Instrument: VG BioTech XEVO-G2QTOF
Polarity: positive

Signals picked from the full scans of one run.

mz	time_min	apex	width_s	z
499.233	7.36	1.5e3	3	1
433.243	7.37	8.7e2	1	-
1015.502	7.38	5.7e2	1	-
1015.547	7.38	5.5e2	1	-
285.611	7.38	8.4e2	1	-
1016.514	7.38	7.0e2	1	1
264.103	7.38	6.0e2	2	-
959.567	7.39	7.8e2	1	-
486.283	7.39	6.4e2	1	-
979.586	7.39	5.1e2	1	-
472.279	7.39	1.1e3	3	-
486.299	7.39	5.0e2	1	-
417.243	7.39	1.3e3	3	-
265.159	7.39	1.2e3	5	-
305.127	7.39	6.1e2	3	-
762.384	7.39	5.9e2	2	-
761.377	7.39	5.8e2	1	-
517.748	7.39	5.5e2	1	-
249.165	7.39	5.2e2	1	-
1005.523	7.39	5.1e2	1	-
761.896	7.39	5.0e2	1	2
169.086	7.39	8.8e2	5	-
285.613	7.39	8.3e2	3	-
1016.538	7.39	7.1e2	3	1
437.260	7.40	1.6e3	3	-
994.589	7.40	7.0e2	2	1
959.550	7.40	1.1e3	3	1
143.070	7.40	8.4e2	3	-
285.182	7.40	6.8e2	1	-
275.183	7.40	4.8e2	1	-
528.243	7.40	6.8e2	1	-
1016.506	7.40	6.1e2	1	-
508.237	7.40	5.9e2	1	-
517.244	7.40	9.1e2	2	2
283.170	7.40	7.2e2	1	-
418.244	7.40	4.9e2	0	-
294.191	7.41	1.0e3	1	-
499.231	7.41	6.8e2	1	-
534.343	7.41	1.1e3	3	1
285.116	7.41	6.7e2	2	-
761.383	7.41	5.7e2	1	-
499.237	7.41	5.1e2	1	-
433.243	7.41	4.8e2	1	-
285.186	7.41	5.3e2	1	-
417.252	7.42	5.2e2	1	-
978.589	7.42	7.4e2	2	-
517.234	7.42	5.4e2	1	-
1015.510	7.42	9.3e2	1	-
942.526	7.42	5.8e2	1	-
294.192	7.44	5.0e2	1	-
284.616	7.44	8.1e2	1	-
488.300	7.45	8.8e2	2	-
265.163	7.45	5.2e2	1	-
265.159	7.46	6.6e2	1	-
158.002	7.47	5.8e2	10	-
488.298	7.51	6.4e2	2	-
453.263	7.53	1.5e3	4	1
471.273	7.55	9.9e2	3	-
316.285	7.55	1.4e3	3	-
267.175	7.56	5.0e2	5	-
169.086	7.57	4.8e2	6	-
496.272	7.57	6.9e2	2	-
469.256	7.58	5.4e2	5	-
496.277	7.59	7.1e2	2	-
717.378	7.60	5.0e2	2	-
491.308	7.62	4.9e2	2	-
453.256	7.64	6.2e2	1	-
158.003	7.64	5.0e2	3	-
453.263	7.65	1.2e3	3	-
509.232	7.66	5.1e2	2	-
435.252	7.67	1.3e3	3	1
488.300	7.68	1.0e3	4	-
453.258	7.68	5.1e2	1	-
469.264	7.70	5.2e2	2	-
488.291	7.70	5.0e2	1	-
469.255	7.71	7.9e2	4	-
158.002	7.71	5.3e2	2	-
172.169	7.71	1.0e3	2	-
451.247	7.71	7.1e2	3	-
451.252	7.73	6.4e2	0	-
158.002	7.74	5.2e2	3	-
452.258	7.76	6.0e2	1	-
469.258	7.76	8.7e2	4	-
433.236	7.77	1.3e3	4	-
158.961	7.79	5.1e2	4	-
433.240	7.79	1.1e3	2	-
184.986	7.88	5.2e2	3	-
433.245	7.88	7.0e2	1	-
451.251	7.90	7.7e2	2	-
433.238	7.91	1.7e3	2	-
111.521	7.94	5.0e2	1	-
516.340	7.94	8.6e2	1	-
433.236	7.94	8.3e2	1	1
268.177	7.94	5.9e2	4	-
488.307	7.95	9.9e2	1	-
943.540	7.95	5.0e2	1	-
509.231	7.95	1.4e3	4	-
517.338	7.95	4.8e2	1	-
488.301	7.95	1.6e3	4	-
125.096	7.95	6.7e2	4	-
